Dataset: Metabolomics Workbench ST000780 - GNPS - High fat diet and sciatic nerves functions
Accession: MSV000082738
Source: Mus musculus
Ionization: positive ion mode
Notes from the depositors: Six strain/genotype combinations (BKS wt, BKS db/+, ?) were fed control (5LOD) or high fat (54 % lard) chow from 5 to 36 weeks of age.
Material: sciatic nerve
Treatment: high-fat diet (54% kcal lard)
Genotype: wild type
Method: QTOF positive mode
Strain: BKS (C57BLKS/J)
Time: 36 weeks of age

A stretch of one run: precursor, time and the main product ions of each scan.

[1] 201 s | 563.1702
picco 89.0146: 3 / picco 117.0114: 9 / picco 195.0389: 7 / picco 217.0157: 10 / picco 219.0252: 4 / picco 383.2355: 9 / picco 503.2046: 7 / picco 533.1523: 19 / picco 546.2935: 8 / picco 563.1695: 100

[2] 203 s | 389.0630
picco 116.9678: 29 / picco 195.0357: 100 / picco 371.0550: 18 / picco 389.0660: 6

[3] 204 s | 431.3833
picco 97.0921: 4 / picco 116.9676: 19 / picco 195.0354: 80 / picco 227.1546: 6 / picco 228.1945: 6 / picco 237.0825: 100 / picco 244.1941: 9 / picco 312.2965: 11 / picco 431.3823: 65

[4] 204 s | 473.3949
picco 88.0770: 92 / picco 116.9678: 7 / picco 195.0366: 34 / picco 228.1945: 11 / picco 237.0835: 10 / picco 279.0927: 17 / picco 353.2281: 5 / picco 413.2531: 10 / picco 473.3954: 100

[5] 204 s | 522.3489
picco 116.9679: 5 / picco 124.9983: 2 / picco 184.0712: 17 / picco 184.0827: 11 / picco 195.0350: 52 / picco 311.2929: 4 / picco 522.3550: 100

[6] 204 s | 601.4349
picco 59.0632: 17 / picco 195.0361: 5 / picco 413.3200: 30 / picco 481.2116: 16 / picco 495.2041: 4 / picco 525.3807: 10 / picco 541.2379: 6 / picco 541.3134: 7 / picco 543.3919: 16 / picco 601.4371: 100

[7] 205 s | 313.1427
picco 59.0636: 13 / picco 91.0553: 68 / picco 100.1142: 8 / picco 118.0827: 17 / picco 119.0895: 29 / picco 121.0263: 4 / picco 149.0231: 100 / picco 205.0843: 44 / picco 295.2250: 20

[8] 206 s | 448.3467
picco 83.0519: 11 / picco 126.0216: 14 / picco 129.0510: 15 / picco 147.0620: 9 / picco 367.3313: 26 / picco 399.3492: 19 / picco 413.2097: 8 / picco 413.3211: 100 / picco 431.3272: 66 / picco 448.3471: 72

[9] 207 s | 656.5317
picco 219.1762: 8 / picco 421.2653: 5 / picco 574.3834: 11 / picco 583.2448: 5 / picco 583.3794: 9 / picco 639.3099: 100 / picco 639.4218: 61 / picco 639.5025: 17 / picco 656.5285: 70

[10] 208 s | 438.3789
picco 133.0891: 32 / picco 169.0272: 38 / picco 195.0333: 20 / picco 239.1456: 69 / picco 239.1585: 40 / picco 266.2851: 15 / picco 403.2398: 16 / picco 421.2744: 73 / picco 421.3494: 100 / picco 438.3854: 59

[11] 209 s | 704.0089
picco 89.0618: 1 / picco 89.0680: 2 / picco 133.0851: 3 / picco 223.0751: 3 / picco 371.0970: 3 / picco 385.3555: 4 / picco 687.5168: 1 / picco 695.4912: 15 / picco 704.0024: 100

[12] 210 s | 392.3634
picco 59.0628: 100 / picco 113.0613: 26 / picco 116.9727: 4 / picco 149.0236: 78 / picco 150.0253: 42 / picco 167.0346: 17 / picco 271.9351: 16 / picco 280.1692: 10 / picco 375.3205: 17 / picco 392.3633: 33

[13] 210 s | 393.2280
picco 59.0614: 49 / picco 59.0679: 36 / picco 60.0677: 25 / picco 113.1299: 21 / picco 149.0240: 100 / picco 150.0266: 49 / picco 151.0300: 25 / picco 167.0293: 20 / picco 229.1133: 21 / picco 334.3029: 19

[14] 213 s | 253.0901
picco 59.0627: 42 / picco 116.9680: 71 / picco 134.9788: 5 / picco 195.0357: 100 / picco 253.0891: 11

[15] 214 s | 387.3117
picco 116.9659: 53 / picco 132.9635: 34 / picco 193.0176: 34 / picco 195.0329: 100 / picco 195.0420: 57 / picco 313.2808: 52 / picco 327.0821: 88 / picco 369.0203: 47 / picco 369.3100: 65 / picco 387.3059: 48

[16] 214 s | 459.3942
picco 59.0627: 99 / picco 100.1122: 35 / picco 101.1123: 8 / picco 195.0359: 21 / picco 323.2354: 31 / picco 324.2247: 12 / picco 325.2309: 24 / picco 371.1853: 13 / picco 423.3023: 14 / picco 459.3878: 100

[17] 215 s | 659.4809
picco 89.0605: 4 / picco 133.0835: 6 / picco 177.1147: 6 / picco 221.1384: 3 / picco 481.2117: 4 / picco 555.2399: 8 / picco 560.3247: 3 / picco 574.3829: 3 / picco 650.9637: 15 / picco 659.4815: 100

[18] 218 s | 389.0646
picco 116.9684: 28 / picco 195.0363: 100 / picco 371.0545: 19 / picco 389.0645: 5

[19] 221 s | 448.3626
picco 129.0543: 20 / picco 147.0687: 6 / picco 267.2698: 8 / picco 341.3057: 95 / picco 383.3161: 15 / picco 395.3145: 20 / picco 413.3268: 100 / picco 431.3348: 66 / picco 448.3559: 69

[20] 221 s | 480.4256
picco 89.0613: 7 / picco 133.0846: 16 / picco 223.0682: 6 / picco 239.1455: 9 / picco 286.3123: 5 / picco 297.0793: 5 / picco 339.2898: 46 / picco 445.2757: 15 / picco 463.3962: 100 / picco 480.4234: 76

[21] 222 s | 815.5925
picco 323.2253: 25 / picco 397.2610: 9 / picco 415.2714: 7 / picco 457.2824: 100 / picco 663.5190: 10 / picco 681.5291: 10 / picco 755.5662: 37 / picco 815.5883: 84

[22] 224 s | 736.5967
picco 341.3042: 40 / picco 342.3087: 55 / picco 343.3109: 34 / picco 359.3147: 57 / picco 360.3194: 81 / picco 361.3231: 48 / picco 376.3421: 29 / picco 377.3457: 44 / picco 378.2904: 88 / picco 557.4435: 100

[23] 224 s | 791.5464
picco 323.2252: 24 / picco 341.2349: 3 / picco 397.2628: 12 / picco 415.2728: 10 / picco 433.2406: 10 / picco 606.5527: 3 / picco 663.5242: 17 / picco 681.5351: 21 / picco 755.5701: 32 / picco 791.5467: 100

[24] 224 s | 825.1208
picco 323.2259: 5 / picco 415.2749: 4 / picco 466.8170: 100 / picco 467.3239: 7 / picco 513.2513: 4 / picco 513.2728: 11 / picco 531.2669: 16 / picco 531.2907: 13 / picco 645.9717: 64 / picco 825.1266: 6

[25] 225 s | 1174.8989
picco 457.2835: 21 / picco 458.2867: 10 / picco 755.5734: 10 / picco 756.5771: 21 / picco 815.5907: 42 / picco 816.5873: 100

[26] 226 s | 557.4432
picco 223.0481: 5 / picco 245.1586: 8 / picco 323.2244: 21 / picco 378.2892: 100 / picco 415.2713: 11 / picco 557.4410: 76

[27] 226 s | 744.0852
picco 338.2015: 15 / picco 341.3044: 19 / picco 381.2955: 31 / picco 385.3021: 15 / picco 385.7777: 68 / picco 430.2495: 14 / picco 441.3365: 12 / picco 564.9323: 100 / picco 708.5909: 14 / picco 744.0885: 27

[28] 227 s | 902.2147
picco 323.2229: 15 / picco 397.2635: 10 / picco 415.2720: 8 / picco 690.5625: 76 / picco 691.5833: 11 / picco 723.0670: 100 / picco 723.5700: 12 / picco 747.5948: 8 / picco 755.5615: 15 / picco 755.5832: 16

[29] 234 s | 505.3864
picco 89.0614: 6 / picco 133.0846: 11 / picco 177.1135: 8 / picco 195.0363: 15 / picco 221.1383: 6 / picco 341.3428: 5 / picco 373.3021: 5 / picco 488.3719: 9 / picco 496.8762: 42 / picco 505.3913: 100

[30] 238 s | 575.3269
picco 217.0180: 100 / picco 381.2979: 8 / picco 575.3294: 38

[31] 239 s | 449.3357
picco 59.0628: 100 / picco 116.9751: 10 / picco 195.0354: 22 / picco 255.0020: 24 / picco 387.3088: 13 / picco 431.0077: 10

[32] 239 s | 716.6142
picco 358.3081: 100 / picco 381.2951: 30

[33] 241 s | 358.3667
picco 70.0675: 1 / picco 88.0769: 1 / picco 152.0630: 2 / picco 229.0421: 2 / picco 247.0576: 2 / picco 256.9646: 7 / picco 265.0610: 2 / picco 340.3561: 5 / picco 341.0935: 30 / picco 358.3665: 100

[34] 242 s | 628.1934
picco 223.0641: 23 / picco 266.9989: 20 / picco 281.0521: 20 / picco 341.0178: 18 / picco 355.0692: 91 / picco 371.1015: 100 / picco 429.0882: 15 / picco 445.1210: 27 / picco 593.1597: 8 / picco 628.1946: 54

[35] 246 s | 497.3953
picco 59.0621: 100 / picco 60.0855: 18 / picco 85.0296: 11 / picco 89.0626: 14 / picco 133.0824: 10 / picco 283.1753: 15 / picco 284.1750: 29 / picco 409.4254: 12 / picco 462.4073: 19

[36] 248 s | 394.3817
picco 59.0624: 100 / picco 100.1118: 10 / picco 149.0238: 12 / picco 150.0256: 6 / picco 151.0276: 8 / picco 152.0380: 12 / picco 195.1201: 11 / picco 232.9847: 24 / picco 293.0036: 10 / picco 377.3244: 21

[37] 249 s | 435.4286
picco 100.1120: 100 / picco 116.9722: 5 / picco 311.2969: 5 / picco 312.2989: 21 / picco 314.9822: 24 / picco 326.3167: 30 / picco 342.3104: 6 / picco 400.3521: 6 / picco 418.3543: 37 / picco 435.4235: 50

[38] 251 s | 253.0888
picco 59.0626: 42 / picco 116.9677: 74 / picco 134.9784: 7 / picco 195.0356: 100 / picco 253.0879: 9

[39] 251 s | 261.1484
picco 98.9752: 100 / picco 99.9801: 49 / picco 140.0008: 39 / picco 141.0061: 22 / picco 158.9945: 48 / picco 159.0299: 28 / picco 159.9957: 12 / picco 200.9743: 15 / picco 201.0611: 35 / picco 244.1141: 18

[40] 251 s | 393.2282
picco 57.0710: 5 / picco 71.0881: 5 / picco 149.0226: 100 / picco 150.0263: 62 / picco 151.0276: 33 / picco 168.0367: 8 / picco 169.0372: 8 / picco 263.1542: 6 / picco 281.1624: 10 / picco 289.9303: 7

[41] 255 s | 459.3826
picco 59.0624: 100 / picco 88.0787: 5 / picco 100.1131: 16 / picco 195.0359: 6 / picco 320.9019: 5 / picco 325.2321: 5 / picco 399.3079: 24 / picco 399.3431: 8 / picco 401.1615: 8 / picco 417.3595: 23

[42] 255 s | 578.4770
picco 100.1141: 8 / picco 153.0533: 5 / picco 265.1739: 5 / picco 391.3177: 8 / picco 419.3547: 37 / picco 461.3612: 16 / picco 461.3839: 6 / picco 479.3733: 100 / picco 518.3002: 5 / picco 578.4810: 69

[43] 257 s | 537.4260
picco 57.0726: 4 / picco 59.0631: 43 / picco 417.1645: 9 / picco 537.4272: 100

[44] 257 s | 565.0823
picco 116.9668: 6 / picco 195.0362: 35 / picco 329.0073: 21 / picco 371.0544: 100 / picco 423.3841: 8 / picco 424.3879: 14 / picco 565.0786: 11

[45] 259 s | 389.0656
picco 116.9682: 29 / picco 134.9781: 5 / picco 195.0359: 100 / picco 371.0544: 21 / picco 389.0678: 6

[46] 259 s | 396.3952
picco 59.0624: 27 / picco 101.0593: 11 / picco 149.0223: 100 / picco 249.0712: 10 / picco 261.1512: 9 / picco 309.0393: 10 / picco 336.3202: 11 / picco 378.2383: 6 / picco 379.2130: 59 / picco 396.4012: 8

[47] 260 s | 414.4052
picco 59.0624: 100 / picco 232.9816: 10 / picco 233.9826: 8 / picco 293.0042: 8 / picco 294.0079: 17 / picco 311.0164: 4 / picco 353.0745: 4 / picco 414.4060: 91

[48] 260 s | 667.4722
picco 59.0582: 11 / picco 59.0631: 40 / picco 430.3791: 20 / picco 431.3913: 100 / picco 509.2656: 54

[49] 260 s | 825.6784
picco 175.1326: 10 / picco 233.1732: 6 / picco 291.2171: 6 / picco 349.2620: 4 / picco 541.3898: 100 / picco 640.5105: 10 / picco 808.6483: 30 / picco 825.6793: 78

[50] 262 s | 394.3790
picco 59.0627: 100 / picco 133.0878: 7 / picco 195.1234: 58 / picco 229.9272: 10 / picco 232.9798: 70 / picco 250.9850: 10 / picco 293.0049: 77 / picco 377.2346: 8 / picco 377.3245: 32 / picco 394.3849: 12

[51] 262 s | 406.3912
picco 57.0730: 8 / picco 71.0869: 8 / picco 149.0230: 7 / picco 197.2245: 9 / picco 207.0318: 7 / picco 255.2668: 12 / picco 313.3120: 14 / picco 365.3214: 7 / picco 389.3620: 100 / picco 406.3857: 27

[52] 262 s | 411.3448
picco 149.0235: 7 / picco 150.0289: 4 / picco 217.0176: 64 / picco 232.9817: 3 / picco 293.0025: 4 / picco 293.0239: 4 / picco 351.2620: 7 / picco 394.2255: 3 / picco 394.3428: 3 / picco 411.3461: 100

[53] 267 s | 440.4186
picco 59.0626: 100 / picco 100.1131: 24 / picco 170.1169: 12 / picco 180.9809: 8 / picco 195.0366: 4 / picco 283.1601: 25 / picco 405.2753: 12 / picco 423.2697: 6 / picco 423.4018: 12 / picco 440.4233: 44

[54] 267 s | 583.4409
picco 116.9676: 5 / picco 184.0728: 8 / picco 185.0772: 5 / picco 186.0789: 6 / picco 195.0358: 68 / picco 371.0541: 51 / picco 389.0620: 19 / picco 565.0862: 9 / picco 565.4255: 6 / picco 583.4448: 100

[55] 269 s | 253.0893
picco 59.0630: 50 / picco 114.9522: 4 / picco 116.9681: 90 / picco 134.9784: 7 / picco 195.0360: 100 / picco 253.0915: 9

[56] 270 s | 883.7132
picco 117.0913: 5 / picco 175.1326: 11 / picco 233.1720: 7 / picco 291.2162: 9 / picco 599.4368: 100 / picco 866.5620: 5 / picco 866.6937: 46 / picco 883.7190: 95

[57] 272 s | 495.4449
picco 100.1125: 9 / picco 376.2864: 44 / picco 377.2936: 5 / picco 394.3000: 8 / picco 432.4400: 6 / picco 436.3118: 100 / picco 437.3139: 4

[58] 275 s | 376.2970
picco 71.0860: 4 / picco 256.9638: 8 / picco 267.2684: 20 / picco 285.2793: 6 / picco 315.9973: 4 / picco 341.3043: 100 / picco 359.3138: 54 / picco 376.2924: 77

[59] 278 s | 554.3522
picco 217.0178: 100 / picco 554.3529: 22

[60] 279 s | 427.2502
picco 88.0771: 2 / picco 164.9842: 13 / picco 179.0008: 23 / picco 180.9798: 2 / picco 194.9965: 4 / picco 247.0638: 11 / picco 261.0798: 4 / picco 263.0550: 1 / picco 329.1432: 2 / picco 427.2483: 100
